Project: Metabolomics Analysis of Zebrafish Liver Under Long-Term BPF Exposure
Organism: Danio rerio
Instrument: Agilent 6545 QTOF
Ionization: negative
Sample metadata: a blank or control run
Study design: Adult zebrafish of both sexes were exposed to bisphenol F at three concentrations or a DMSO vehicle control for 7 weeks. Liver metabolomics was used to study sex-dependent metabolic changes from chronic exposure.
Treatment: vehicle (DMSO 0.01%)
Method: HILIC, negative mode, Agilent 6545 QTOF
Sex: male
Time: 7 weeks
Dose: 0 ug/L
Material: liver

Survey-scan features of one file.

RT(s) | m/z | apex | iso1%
401 | 83.0 | 6.4e2 | -
402 | 278.0 | 8.9e2 | -
403 | 209.0 | 1.4e3 | -
403 | 173.0 | 6.9e2 | -
404 | 175.0 | 9.8e2 | -
405 | 346.1 | 9.7e3 | 12
405 | 91.0 | 1.6e3 | -
405 | 424.0 | 9.2e2 | -
405 | 236.0 | 5.0e2 | -
405 | 132.0 | 4.5e2 | -
406 | 688.2 | 4.6e2 | -
407 | 189.0 | 1.7e3 | -
407 | 266.9 | 1.3e3 | -
407 | 653.1 | 6.5e2 | -
408 | 111.0 | 3.4e3 | -
408 | 79.0 | 2.0e3 | -
408 | 453.1 | 6.2e2 | -
409 | 255.2 | 1.1e3 | -
409 | 418.1 | 9.7e2 | -
410 | 306.1 | 5.2e4 | 8
410 | 613.2 | 9.1e2 | -
411 | 258.0 | 4.8e2 | -
412 | 488.2 | 1.3e3 | -
413 | 214.0 | 7.1e2 | -
413 | 969.2 | 4.8e2 | -
414 | 540.1 | 2.1e3 | 19
414 | 128.0 | 6.7e2 | -
414 | 662.1 | 8.4e3 | 18
414 | 102.1 | 1.1e3 | -
415 | 146.0 | 2.8e4 | 5
415 | 293.1 | 5.4e2 | -
416 | 281.0 | 6.3e2 | -
416 | 159.0 | 5.2e2 | -
417 | 174.0 | 4.2e3 | -
417 | 225.1 | 5.0e2 | -
418 | 320.0 | 1.2e3 | -
420 | 174.0 | 3.8e3 | -
423 | 132.0 | 3.6e4 | 3
423 | 88.0 | 1.6e3 | -
426 | 97.0 | 1.6e3 | -
426 | 244.1 | 1.4e3 | -
427 | 168.0 | 6.0e2 | -
427 | 182.1 | 4.4e2 | -
428 | 179.1 | 1.2e3 | -
428 | 154.1 | 1.1e3 | -
428 | 103.0 | 7.4e2 | -
428 | 134.0 | 5.8e2 | -
429 | 117.0 | 2.6e3 | -
429 | 91.0 | 1.6e3 | -
430 | 194.9 | 1.1e3 | -
432 | 171.0 | 3.4e3 | -
432 | 173.0 | 3.4e3 | -
432 | 327.0 | 6.4e2 | -
433 | 147.0 | 3.0e3 | -
434 | 154.9 | 6.1e2 | -
434 | 558.1 | 5.5e2 | -
434 | 177.0 | 5.2e2 | -
435 | 91.0 | 1.8e3 | -
435 | 536.1 | 5.0e2 | -
436 | 145.0 | 1.6e4 | 6
436 | 101.0 | 3.2e3 | -
436 | 319.0 | 5.3e2 | -
436 | 166.1 | 4.8e2 | -
437 | 84.0 | 6.0e3 | -
437 | 341.1 | 1.3e3 | -
437 | 193.0 | 5.5e2 | -
437 | 232.9 | 5.1e2 | -
437 | 504.1 | 4.6e2 | -
438 | 116.9 | 8.7e2 | -
439 | 323.0 | 1.2e3 | -
441 | 169.0 | 5.5e2 | -
443 | 606.1 | 1.6e4 | 14
445 | 210.0 | 1.2e3 | -
446 | 426.0 | 5.3e3 | 11
446 | 503.2 | 2.3e3 | 23
447 | 347.0 | 4.4e3 | 11
448 | 105.9 | 4.3e2 | -
449 | 399.0 | 1.1e3 | -
449 | 229.0 | 1.0e3 | -
449 | 613.1 | 9.8e2 | -
449 | 425.0 | 5.5e2 | -
451 | 202.0 | 5.0e2 | -
452 | 237.0 | 1.1e3 | -
452 | 315.0 | 4.3e2 | -
454 | 124.0 | 4.2e2 | -
455 | 333.1 | 7.2e2 | -
456 | 115.0 | 5.1e3 | 7
457 | 133.0 | 1.1e5 | 3
457 | 97.0 | 4.5e3 | -
457 | 231.0 | 1.0e3 | -
457 | 196.0 | 4.4e2 | -
458 | 207.0 | 2.6e3 | -
458 | 153.0 | 2.4e3 | -
458 | 91.0 | 1.6e3 | -
458 | 79.0 | 1.3e3 | -
459 | 194.9 | 7.9e2 | -
459 | 71.0 | 6.9e2 | -
459 | 89.0 | 6.6e2 | -
461 | 254.9 | 5.1e2 | -
463 | 91.0 | 1.4e3 | -
